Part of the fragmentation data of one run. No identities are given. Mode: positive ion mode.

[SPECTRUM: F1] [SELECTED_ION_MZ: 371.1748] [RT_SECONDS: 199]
M/Z  Relative
81.0406  35
105.0427  58
107.0581  32
133.0778  33
135.0983  37
137.0361  41
145.0782  39
151.0866  36
156.0712  32
159.0968  40
171.0952  47
213.1481  32
233.1347  36
247.9158  36
252.9197  33
271.0836  38
289.9711  49
327.1461  59
329.1982  48
355.1715  44
369.1582  256
371.1754  1000
END

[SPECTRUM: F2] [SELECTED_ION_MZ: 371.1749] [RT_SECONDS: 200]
M/Z  Relative
100.9455  74
105.0427  62
119.0600  71
133.0784  73
143.0649  58
145.0750  69
157.0806  55
159.0962  59
161.0764  57
187.0552  144
215.0510  65
221.1129  58
235.1257  62
245.0533  59
313.1668  67
329.1949  60
339.1505  89
353.1711  58
353.9494  103
355.1861  145
369.1617  290
371.1755  1000
END

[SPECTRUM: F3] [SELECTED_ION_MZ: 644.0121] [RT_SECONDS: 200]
M/Z  Relative
164.0481  50
259.1259  52
262.2332  77
297.1389  54
308.1687  69
323.1422  52
325.2047  323
327.1832  125
327.2171  245
329.1791  62
339.1821  171
340.1931  56
341.1992  1000
342.2034  336
343.1799  84
343.2118  159
355.1784  60
357.1658  79
357.1937  104
393.1576  50
521.5087  61
602.0245  60
END

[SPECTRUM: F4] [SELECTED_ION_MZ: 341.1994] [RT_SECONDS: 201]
M/Z  Relative
95.0222  37
95.0572  31
105.0426  55
107.0588  93
119.0589  66
131.0630  60
132.0676  32
145.0791  46
147.0965  60
149.0746  35
157.0817  47
159.1001  42
161.1116  38
171.1083  35
173.1054  44
193.0348  37
197.1137  36
199.1297  41
203.1266  40
325.2012  81
339.1849  141
341.1985  1000
END

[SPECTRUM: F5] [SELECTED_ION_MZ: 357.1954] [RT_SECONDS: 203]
M/Z  Relative
105.0434  40
119.0587  26
131.0626  30
133.0774  35
144.0725  25
145.0784  37
147.0945  36
149.0358  30
161.1104  24
171.0944  33
183.1016  43
185.1144  33
219.0899  26
233.0973  25
297.1366  38
297.1749  31
327.1790  32
339.1820  66
341.2025  27
355.1782  252
355.2148  118
357.1947  1000
END

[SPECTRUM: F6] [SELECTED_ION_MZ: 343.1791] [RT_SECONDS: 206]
M/Z  Relative
81.0396  6
93.0410  10
107.0602  9
109.0729  6
119.0627  10
121.0776  12
129.0453  7
130.0548  5
133.0778  10
145.0790  17
149.0732  7
155.0658  5
157.0788  5
159.0963  7
161.0737  5
171.0942  9
185.1125  6
197.1165  6
225.1482  6
227.1613  5
341.1997  174
343.1789  1000
END

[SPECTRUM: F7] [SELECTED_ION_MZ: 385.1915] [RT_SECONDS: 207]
M/Z  Relative
95.0584  53
105.0442  57
107.0583  58
119.0590  59
131.0617  55
133.0758  63
137.0326  45
143.0637  59
161.0758  43
199.1297  52
213.0702  46
251.0775  57
307.1148  52
313.1292  65
325.2015  104
341.1897  70
343.2123  65
353.1593  50
355.1851  51
383.1768  70
383.2116  58
385.1912  1000
END

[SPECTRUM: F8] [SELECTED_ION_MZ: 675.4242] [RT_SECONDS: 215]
M/Z  Relative
283.1548  16
339.1838  95
340.1866  21
341.1652  19
341.2003  320
342.2032  78
343.2152  142
344.2202  25
345.2288  21
353.1606  17
353.1989  10
354.1695  17
355.1814  115
355.2123  59
356.1842  41
356.2185  20
357.1953  1000
358.1998  175
359.2114  95
360.2191  16
361.2274  23
373.1947  16
END

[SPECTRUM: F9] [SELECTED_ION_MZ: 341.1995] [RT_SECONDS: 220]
M/Z  Relative
107.0586  10
109.0759  5
119.0603  7
121.0768  6
130.0544  6
143.0608  5
145.0781  6
147.0934  9
159.0952  7
161.0752  6
323.1873  7
339.1566  6
339.1827  10
341.1991  1000
END

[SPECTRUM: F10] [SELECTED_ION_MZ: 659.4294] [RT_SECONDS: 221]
M/Z  Relative
339.1845  34
341.1994  1000
342.2026  238
343.2146  102
344.2180  20
345.2279  13
357.1948  10
END

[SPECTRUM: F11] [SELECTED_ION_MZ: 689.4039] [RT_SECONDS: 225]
M/Z  Relative
160.0632  53
311.1476  60
341.1991  537
342.2006  89
343.2138  115
345.2324  42
353.1656  76
355.1793  788
356.1842  138
357.1943  1000
358.1978  139
359.2107  144
361.2224  54
369.1652  96
369.1974  121
371.1766  193
371.2130  250
372.1814  60
372.2142  58
373.1904  372
374.1947  117
375.2046  89
END

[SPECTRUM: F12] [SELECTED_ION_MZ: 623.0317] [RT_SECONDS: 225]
M/Z  Relative
269.9240  39
287.9368  38
289.9311  68
329.9473  39
331.9449  125
351.9499  82
353.9471  43
373.9563  40
393.9644  215
395.9618  40
411.9774  38
413.9706  141
415.9677  126
455.9841  184
457.9780  52
475.9900  187
477.9845  337
478.9834  42
540.0043  917
541.0071  109
558.0145  288
623.0312  1000
END

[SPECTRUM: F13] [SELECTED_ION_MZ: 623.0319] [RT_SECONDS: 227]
M/Z  Relative
289.9299  43
331.9451  70
351.9529  60
353.9482  37
393.9647  132
413.9711  103
415.9663  106
455.9818  137
457.9797  43
475.9906  164
477.9851  305
478.9860  36
540.0040  758
541.0079  85
558.0160  269
623.0314  1000
END

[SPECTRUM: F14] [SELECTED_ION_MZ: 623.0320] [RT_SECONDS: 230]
M/Z  Relative
289.9312  51
331.9444  100
351.9527  63
393.9637  166
413.9713  101
415.9682  116
455.9817  149
457.9778  46
475.9899  163
477.9860  296
540.0038  860
541.0060  89
558.0151  252
623.0314  1000
END

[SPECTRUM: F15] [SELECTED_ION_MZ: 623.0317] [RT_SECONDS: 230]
M/Z  Relative
289.9320  38
331.9438  99
351.9505  61
353.9478  40
393.9631  168
413.9715  106
415.9668  102
455.9829  161
457.9785  44
475.9904  148
477.9848  326
478.9829  40
540.0040  848
541.0071  79
558.0152  258
623.0319  1000
END

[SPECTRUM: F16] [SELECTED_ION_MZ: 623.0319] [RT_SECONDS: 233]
M/Z  Relative
289.9303  57
331.9448  85
351.9521  55
393.9630  169
395.9605  38
413.9714  89
415.9666  108
455.9831  170
457.9777  42
475.9904  128
477.9858  305
478.9846  38
540.0030  772
541.0070  104
558.0155  258
623.0309  1000
END

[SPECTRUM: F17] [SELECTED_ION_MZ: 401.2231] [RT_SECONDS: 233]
M/Z  Relative
105.0426  12
107.0592  11
109.0746  15
119.0619  10
121.0784  8
123.0568  13
133.0782  10
145.0791  16
147.0929  10
159.0976  14
171.0970  10
175.1268  9
321.1730  9
339.1806  45
340.1898  14
341.2000  152
342.2003  23
343.2117  46
381.1967  28
383.2037  9
399.2078  203
401.2229  1000
END

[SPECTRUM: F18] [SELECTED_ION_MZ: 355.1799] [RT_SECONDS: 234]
M/Z  Relative
93.0422  33
105.0451  59
119.0619  43
121.0785  46
133.0793  48
143.0639  35
145.0398  55
145.0766  41
147.0965  35
149.0725  34
155.0641  37
159.0972  41
169.0806  51
195.1004  48
197.1156  70
201.1080  53
203.0855  34
219.1015  74
257.1367  55
285.1335  58
353.1576  43
355.1790  1000
END

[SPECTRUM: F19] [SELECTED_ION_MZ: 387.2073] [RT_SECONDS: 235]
M/Z  Relative
95.0584  10
107.0596  30
119.0593  11
124.9965  193
147.0555  8
147.0962  8
159.0957  7
189.0850  8
245.0700  7
285.1703  691
286.1728  75
287.1777  18
303.1860  8
327.1821  30
328.1878  10
329.1647  8
343.1830  7
359.1806  12
377.1888  7
385.1899  25
387.2069  1000
END

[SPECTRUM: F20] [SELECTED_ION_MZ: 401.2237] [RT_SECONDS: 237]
M/Z  Relative
105.0437  44
119.0625  34
135.0948  25
143.0635  32
145.0780  42
157.0783  25
183.0970  26
199.0100  28
213.0648  34
309.1295  28
339.1824  106
340.1875  39
341.1979  500
342.2049  106
343.2145  278
344.2163  55
357.1628  38
357.1987  44
381.1943  40
383.2129  28
399.2094  373
401.2235  1000
END

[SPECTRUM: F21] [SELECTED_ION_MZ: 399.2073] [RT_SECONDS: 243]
M/Z  Relative
105.0436  51
119.0596  83
131.0620  62
133.0771  86
137.0737  69
143.0618  57
145.0787  109
147.0940  55
157.0802  66
159.0577  54
159.0957  101
161.0748  73
171.0968  56
173.0766  76
175.0915  61
337.1692  96
339.1840  786
340.1878  137
341.1984  228
343.2141  82
397.1916  253
399.2072  1000
END

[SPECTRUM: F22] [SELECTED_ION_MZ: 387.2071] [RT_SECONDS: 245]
M/Z  Relative
105.0427  20
121.0741  19
124.9966  307
133.0811  21
137.0386  22
143.0651  32
197.1154  20
205.1035  21
285.1702  923
286.1735  160
287.1745  21
299.1204  27
327.1838  42
327.2193  19
341.1775  18
343.1797  22
345.2343  17
369.1964  27
371.1802  18
385.1943  47
385.2346  39
387.2068  1000
END

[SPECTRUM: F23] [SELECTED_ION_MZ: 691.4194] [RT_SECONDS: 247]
M/Z  Relative
161.0732  75
187.0912  79
257.1365  55
311.1520  67
313.1667  98
325.1689  126
339.1836  89
340.1900  139
341.1986  197
342.2013  46
343.2151  434
344.2167  84
355.1794  139
357.1953  1000
358.1990  256
359.2102  239
361.2237  44
371.1748  64
371.2115  160
372.2156  55
373.1907  81
373.2235  64
END

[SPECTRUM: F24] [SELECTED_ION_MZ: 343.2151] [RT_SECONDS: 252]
M/Z  Relative
91.0254  40
93.0414  43
105.0437  51
107.0576  69
119.0611  43
121.0767  44
129.0486  32
131.0618  55
133.0785  43
145.0780  67
149.0745  60
157.0813  66
159.0971  42
161.0743  48
169.0818  40
173.1121  41
175.0906  41
183.0979  34
187.0924  39
225.1527  43
341.1988  807
343.2148  1000
END

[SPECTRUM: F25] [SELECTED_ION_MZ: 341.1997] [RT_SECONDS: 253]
M/Z  Relative
93.0412  29
95.0589  24
107.0578  38
109.0741  26
119.0615  21
129.0459  33
137.0740  35
143.0645  30
145.0410  27
145.0777  52
147.0935  26
149.0744  28
155.0634  28
159.0954  59
169.0819  39
183.1002  30
197.1136  35
211.1337  21
265.1778  25
283.1891  32
339.1857  49
341.1995  1000
END

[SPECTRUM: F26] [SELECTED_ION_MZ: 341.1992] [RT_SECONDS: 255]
M/Z  Relative
105.0454  25
107.0587  23
112.0499  21
117.0425  25
121.0775  20
133.0772  26
135.0576  29
135.0928  18
143.0637  27
145.0768  19
147.0936  33
149.0403  20
149.0732  36
157.0832  37
161.0763  26
167.0639  20
175.0911  33
179.0721  34
185.1133  21
187.0910  21
339.1837  150
341.1994  1000
END

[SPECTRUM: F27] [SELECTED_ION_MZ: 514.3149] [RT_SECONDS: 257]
M/Z  Relative
133.0774  75
143.0595  77
147.0581  74
196.0766  74
320.1636  79
325.2046  82
350.2705  75
359.1800  140
375.1744  116
387.1825  79
388.2790  101
390.2870  285
391.3001  86
397.1912  82
448.3033  202
450.3172  875
451.3208  238
452.2690  90
454.2931  135
499.2979  81
512.3047  148
514.3139  1000
END

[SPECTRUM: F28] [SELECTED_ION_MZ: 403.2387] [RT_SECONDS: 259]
M/Z  Relative
105.0433  108
107.0611  163
121.0757  155
135.0955  106
145.0793  196
149.1106  159
157.0803  120
159.0949  162
161.1129  105
171.0129  123
215.0413  98
231.0514  117
233.0544  125
249.0658  115
259.0807  104
341.1996  359
343.1420  317
343.2140  684
344.2194  158
357.1646  165
401.2230  1000
403.2382  637
END

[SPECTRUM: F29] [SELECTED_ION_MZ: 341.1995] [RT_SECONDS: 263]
M/Z  Relative
79.0247  6
93.0433  6
95.0224  8
105.0434  14
107.0590  14
119.0618  19
121.0774  12
131.0628  7
138.1066  11
142.0521  6
145.0771  12
147.0942  9
157.0821  8
159.0976  9
161.0753  9
166.1026  60
171.0969  10
197.0811  10
285.2121  6
289.1279  8
339.1843  27
341.1991  1000
END

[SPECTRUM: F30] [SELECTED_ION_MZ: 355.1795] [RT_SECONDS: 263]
M/Z  Relative
95.0215  11
95.0590  13
105.0434  21
107.0598  15
119.0633  30
121.0389  13
130.9770  14
131.0629  24
133.0783  13
145.0782  18
148.9915  18
159.0577  17
175.0513  12
185.1148  22
197.1131  12
201.1058  11
203.0892  11
293.0448  19
315.1540  13
337.1681  23
353.1678  13
355.1791  1000
END

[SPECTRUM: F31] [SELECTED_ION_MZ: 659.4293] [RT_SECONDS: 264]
M/Z  Relative
339.1839  109
340.1881  30
341.1995  1000
342.2029  208
343.2149  282
344.2184  41
345.2310  73
END

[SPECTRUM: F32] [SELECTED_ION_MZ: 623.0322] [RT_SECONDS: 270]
M/Z  Relative
289.9330  53
331.9453  85
351.9507  75
353.9453  42
393.9634  157
413.9711  127
415.9661  124
455.9829  161
457.9780  55
475.9898  182
477.9854  327
540.0043  910
541.0070  86
558.0159  282
623.0319  1000
END

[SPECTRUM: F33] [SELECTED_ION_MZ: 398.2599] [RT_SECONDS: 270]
M/Z  Relative
86.0314  120
95.0570  222
97.0732  184
98.9560  116
105.0424  159
109.0744  177
121.0757  124
135.0928  131
139.9873  186
145.0781  116
159.0990  157
169.0756  118
264.2563  468
265.2468  268
282.2676  927
283.2684  222
300.2784  981
301.2810  167
337.1706  182
339.1838  1000
340.1874  236
341.1999  546
END

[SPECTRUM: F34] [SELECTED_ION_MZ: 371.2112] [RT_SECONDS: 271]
M/Z  Relative
84.9985  21
100.9400  28
107.0593  43
109.0753  26
119.0612  29
121.0767  40
134.0789  25
145.0782  25
146.0820  23
154.0440  21
157.0781  35
159.0949  22
173.0744  34
185.1123  22
189.0734  22
200.0996  30
210.1197  20
268.1605  23
268.2463  61
309.2256  20
369.1947  190
371.2105  1000
END

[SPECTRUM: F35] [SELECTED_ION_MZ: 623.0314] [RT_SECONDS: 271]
M/Z  Relative
289.9324  45
331.9437  86
351.9516  58
393.9642  146
413.9707  105
415.9664  98
455.9826  152
457.9790  51
475.9898  166
477.9846  304
540.0038  806
541.0059  82
558.0153  239
623.0315  1000
END

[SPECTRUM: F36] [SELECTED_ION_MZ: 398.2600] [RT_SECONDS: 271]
M/Z  Relative
93.0436  115
105.0433  88
107.0601  94
109.0742  107
115.9344  104
139.9886  183
145.0790  101
147.0964  98
159.0953  131
161.1112  86
163.0921  151
199.1273  91
264.2547  337
282.2680  479
283.2653  163
300.2794  373
301.2819  131
337.1649  427
338.1709  187
339.1824  1000
340.1875  283
341.2001  755
END

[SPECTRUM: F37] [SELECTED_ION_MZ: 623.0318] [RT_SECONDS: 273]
M/Z  Relative
289.9314  50
331.9444  110
351.9510  61
353.9472  37
393.9638  216
413.9710  124
415.9663  110
455.9816  184
457.9781  44
475.9891  178
477.9849  337
540.0043  868
541.0068  109
558.0153  280
623.0316  1000
END

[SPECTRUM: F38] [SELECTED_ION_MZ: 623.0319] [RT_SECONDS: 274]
M/Z  Relative
289.9318  49
331.9445  85
351.9515  47
393.9639  160
413.9710  114
415.9680  114
455.9825  147
457.9776  49
475.9892  169
477.9852  290
478.9840  40
540.0035  799
541.0071  98
558.0140  280
559.0193  36
623.0317  1000
END

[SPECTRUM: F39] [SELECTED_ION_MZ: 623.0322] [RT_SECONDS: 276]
M/Z  Relative
289.9301  49
331.9442  83
351.9515  57
393.9639  154
413.9697  95
415.9675  98
455.9824  139
457.9797  47
475.9890  157
477.9852  276
540.0037  763
541.0087  76
558.0143  247
623.0314  1000
END

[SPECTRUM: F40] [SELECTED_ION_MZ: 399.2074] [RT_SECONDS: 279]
M/Z  Relative
107.0600  19
119.0607  21
121.0764  19
133.0745  20
135.0576  24
135.0916  19
141.0009  19
145.0798  36
147.0943  20
149.0734  19
149.1137  20
157.0799  21
159.0965  43
297.2054  21
337.1681  23
339.1834  582
340.1864  99
341.1991  352
342.2045  75
383.2132  38
397.1917  69
399.2068  1000
END

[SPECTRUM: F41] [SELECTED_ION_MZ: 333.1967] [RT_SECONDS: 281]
M/Z  Relative
107.0593  28
109.0751  44
119.0607  28
121.0764  29
137.0728  88
149.0742  132
163.0912  31
165.0705  1000
166.0741  82
175.0926  46
177.0709  107
189.0723  114
190.0795  34
191.0881  73
199.0941  34
203.0893  318
204.0929  41
205.1048  71
217.1057  50
255.1610  29
283.1572  77
301.1691  55
END

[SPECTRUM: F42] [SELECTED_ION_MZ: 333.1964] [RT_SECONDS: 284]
M/Z  Relative
105.0438  79
107.0585  96
109.0747  120
119.0613  73
133.0768  63
135.0571  56
137.0733  137
145.0796  70
149.0742  187
157.0799  62
161.0761  63
163.0920  57
165.0705  1000
166.0749  104
175.0910  63
177.0705  113
189.0732  132
191.0871  86
203.0895  317
205.1060  70
283.1580  87
301.1683  70
END

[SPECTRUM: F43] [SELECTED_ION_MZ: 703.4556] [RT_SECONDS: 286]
M/Z  Relative
325.2035  146
326.2078  39
327.2173  11
339.1842  23
341.1990  42
343.2136  24
355.1797  15
357.1949  11
373.1916  22
383.2119  33
384.2164  26
385.2277  1000
386.2321  239
387.2391  86
388.2455  18
389.1866  114
390.1909  23
END

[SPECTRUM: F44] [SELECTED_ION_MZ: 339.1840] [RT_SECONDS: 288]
M/Z  Relative
91.0284  26
95.0239  25
95.0576  33
105.0438  48
119.0616  56
121.0772  25
130.9791  21
131.0611  23
133.0770  22
147.0081  27
147.0953  27
149.0754  28
156.0744  26
159.0107  24
159.0956  44
161.0734  22
173.1142  39
175.0909  23
214.1551  25
279.1125  26
337.1679  33
339.1834  1000
END

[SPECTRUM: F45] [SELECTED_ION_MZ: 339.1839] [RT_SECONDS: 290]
M/Z  Relative
79.0244  15
81.0399  7
95.0589  9
105.0438  11
119.0607  8
121.0752  8
133.0782  23
137.0337  9
145.0776  8
157.0804  8
159.0976  20
161.0751  10
169.0785  9
173.1112  13
183.0964  8
185.1177  8
191.1251  7
199.1210  8
205.0322  13
241.0589  8
337.2268  9
339.1841  1000
END

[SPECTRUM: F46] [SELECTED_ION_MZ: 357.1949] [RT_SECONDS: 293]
M/Z  Relative
91.0257  146
93.0417  140
95.0580  145
105.0437  214
107.0595  224
119.0601  244
121.0770  121
133.0795  202
135.0594  155
135.0956  172
143.0630  208
145.0802  230
147.0955  266
157.0808  156
159.0948  256
161.0749  113
171.0960  156
173.1149  152
311.1539  112
355.1795  303
355.2155  167
357.1950  1000
END

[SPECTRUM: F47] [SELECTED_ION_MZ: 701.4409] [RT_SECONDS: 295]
M/Z  Relative
323.1890  10
325.2037  25
339.1842  12
341.1992  124
342.2030  24
383.2123  49
384.2158  13
385.2277  1000
386.2312  246
387.2396  66
END

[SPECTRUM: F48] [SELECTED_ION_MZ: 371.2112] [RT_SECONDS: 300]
M/Z  Relative
93.0415  12
105.0430  32
109.0773  19
121.0773  33
133.0793  23
135.0939  19
145.0779  25
157.0766  12
159.0984  18
171.0983  18
185.1112  12
203.0503  16
209.1030  12
213.1487  15
269.2176  12
311.1853  20
328.2504  13
339.1847  17
341.1608  18
355.1862  14
369.1943  467
371.2118  1000
END

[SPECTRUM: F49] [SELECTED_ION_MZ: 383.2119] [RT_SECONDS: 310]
M/Z  Relative
93.0416  81
105.0436  89
107.0593  114
119.0613  85
121.0770  77
131.0628  55
133.0767  115
145.0782  99
147.0942  105
149.0746  149
157.0791  75
159.0961  77
161.0749  66
163.0902  79
171.0981  74
173.1126  60
175.0932  69
323.1879  323
325.2039  147
341.1966  95
343.2092  58
383.2108  1000
END

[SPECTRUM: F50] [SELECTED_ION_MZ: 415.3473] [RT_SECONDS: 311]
M/Z  Relative
70.0340  225
83.0564  18
97.0479  38
97.0740  17
113.0455  44
114.0291  25
115.0611  1000
116.0452  424
117.0490  22
133.0740  86
135.0928  18
141.0430  60
158.0599  62
159.0573  23
361.3136  58
379.3244  92
380.3098  93
381.3123  27
397.3345  55
398.3199  78
399.3244  20
415.3450  43
END

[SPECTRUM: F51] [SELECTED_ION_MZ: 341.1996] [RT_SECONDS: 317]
M/Z  Relative
91.0257  9
93.0418  10
95.0569  13
105.0431  27
107.0578  15
119.0628  10
121.0759  9
131.0633  10
133.0792  17
143.0652  17
145.0792  14
147.0952  19
157.0788  13
159.0973  15
169.0812  13
183.0982  13
197.1143  11
199.1295  9
265.1839  9
325.1777  11
339.1816  34
341.1996  1000
END

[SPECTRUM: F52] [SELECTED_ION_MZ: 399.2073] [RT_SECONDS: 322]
M/Z  Relative
105.0426  6
107.0593  5
119.0606  6
337.1676  15
339.1840  232
340.1868  50
341.1970  10
397.1910  36
399.2071  1000
END

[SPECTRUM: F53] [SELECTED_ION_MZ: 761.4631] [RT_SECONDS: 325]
M/Z  Relative
323.1902  35
324.1912  14
325.2027  31
327.2197  26
381.1943  14
383.2122  354
384.2151  94
385.2277  1000
386.2316  274
387.2391  68
397.1906  59
398.1983  15
399.2076  336
400.2112  89
401.2214  88
402.2283  17
403.2371  26
440.3109  14
441.2184  18
443.2366  23
445.2538  19
447.1960  14
END

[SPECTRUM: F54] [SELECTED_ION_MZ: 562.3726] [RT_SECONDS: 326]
M/Z  Relative
72.9970  12
86.0669  14
104.0803  624
105.0834  38
119.0627  8
132.0785  224
133.0817  16
434.2333  14
435.2378  7
562.3720  1000
END

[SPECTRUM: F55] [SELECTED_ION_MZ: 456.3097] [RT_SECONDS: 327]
M/Z  Relative
81.0405  80
86.0311  31
95.0577  92
109.0744  71
112.0506  33
121.0753  32
123.0929  133
133.0782  31
137.1094  47
168.0483  275
196.1512  245
197.1549  30
208.1528  227
209.1562  63
222.1675  39
250.2025  62
264.2196  139
265.2186  33
276.2207  88
332.2856  1000
333.2880  274
334.2901  36
END

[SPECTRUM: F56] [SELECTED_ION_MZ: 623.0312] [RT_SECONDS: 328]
M/Z  Relative
289.9329  52
325.2043  131
331.9439  87
351.9520  79
353.9483  37
393.9641  154
395.9579  38
413.9726  110
415.9662  109
455.9824  162
457.9782  47
475.9900  168
477.9858  288
478.9836  37
540.0043  875
541.0040  84
558.0161  275
623.0317  1000
END

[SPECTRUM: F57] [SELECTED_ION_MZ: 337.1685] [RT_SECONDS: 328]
M/Z  Relative
81.0404  151
91.0240  94
93.0414  98
105.0454  96
107.0592  121
108.0673  98
119.0607  259
125.0721  147
131.0625  134
158.0850  105
159.0973  136
173.0802  101
177.1123  135
185.1153  169
189.0298  108
189.1083  98
189.1441  147
223.0509  120
319.1796  115
323.1119  113
335.2031  113
337.1661  1000
END

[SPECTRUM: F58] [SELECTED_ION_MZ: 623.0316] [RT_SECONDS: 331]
M/Z  Relative
289.9308  50
325.2043  437
331.9448  60
351.9521  55
393.9640  149
413.9712  122
415.9663  83
455.9838  124
457.9780  44
475.9893  158
477.9857  309
478.9859  45
540.0042  777
541.0045  61
558.0157  244
623.0319  1000
END

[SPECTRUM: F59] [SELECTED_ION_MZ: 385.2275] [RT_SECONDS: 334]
M/Z  Relative
84.9296  14
93.0422  18
105.0428  19
107.0594  21
119.0612  29
121.0754  20
133.0788  23
137.0733  14
145.0802  16
157.0793  22
159.0961  20
173.1170  17
175.0919  17
323.1871  61
325.2043  112
326.2086  19
327.2193  23
341.1699  39
359.1808  31
369.2318  17
383.2114  369
385.2274  1000
END

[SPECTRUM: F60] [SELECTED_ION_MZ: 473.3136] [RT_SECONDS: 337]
M/Z  Relative
180.0793  21
189.0854  31
198.0908  19
313.1901  41
313.6916  21
314.1960  14
322.1954  1000
322.6972  508
323.1988  116
323.7004  18
324.1936  23
331.2010  317
331.7027  156
332.2042  35
341.1697  49
342.1743  12
359.1818  72
360.1847  16
377.1927  26
END

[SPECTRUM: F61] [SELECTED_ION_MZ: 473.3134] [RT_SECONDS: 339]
M/Z  Relative
147.0960  15
159.0965  17
171.0733  17
180.0797  61
189.0856  60
198.0914  31
313.1893  69
313.6915  25
314.1964  35
321.1876  18
322.1952  1000
322.6975  454
323.2001  130
323.7044  33
324.1948  34
331.2010  256
331.7034  141
332.2035  33
341.1696  66
359.1808  120
360.1837  19
377.1924  35
END

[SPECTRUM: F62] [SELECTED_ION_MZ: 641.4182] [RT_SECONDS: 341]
M/Z  Relative
323.1880  20
325.2040  320
326.2075  66
327.2171  19
329.1855  11
339.1838  1000
340.1871  210
341.1933  29
END

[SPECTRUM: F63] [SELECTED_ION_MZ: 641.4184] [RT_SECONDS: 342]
M/Z  Relative
322.1941  12
323.1895  22
325.2038  465
326.2077  87
327.2186  54
329.1859  14
329.2350  40
339.1838  1000
340.1872  171
341.1985  79
343.2140  28
END

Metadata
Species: Sarcophyton glaucum
Instrument: maXis
Study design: Soft coral Sarcophyton colonies were collected at many reef sites and extracted for untargeted LC-MS/MS metabolomics. The design allows comparison of chemistry between two species and between genetic clades of S. glaucum.
Preparation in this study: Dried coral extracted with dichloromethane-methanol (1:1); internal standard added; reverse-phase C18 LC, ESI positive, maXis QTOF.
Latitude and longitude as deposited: 6.98 N, 134.22 E
Material: soft coral tissue, dried
Extract: dichloromethane-methanol (1:1)
Method: C18 reverse phase, ESI positive, maXis
Genotype: clade F
Project: Sarcophyton coral samples from Palau
Accession: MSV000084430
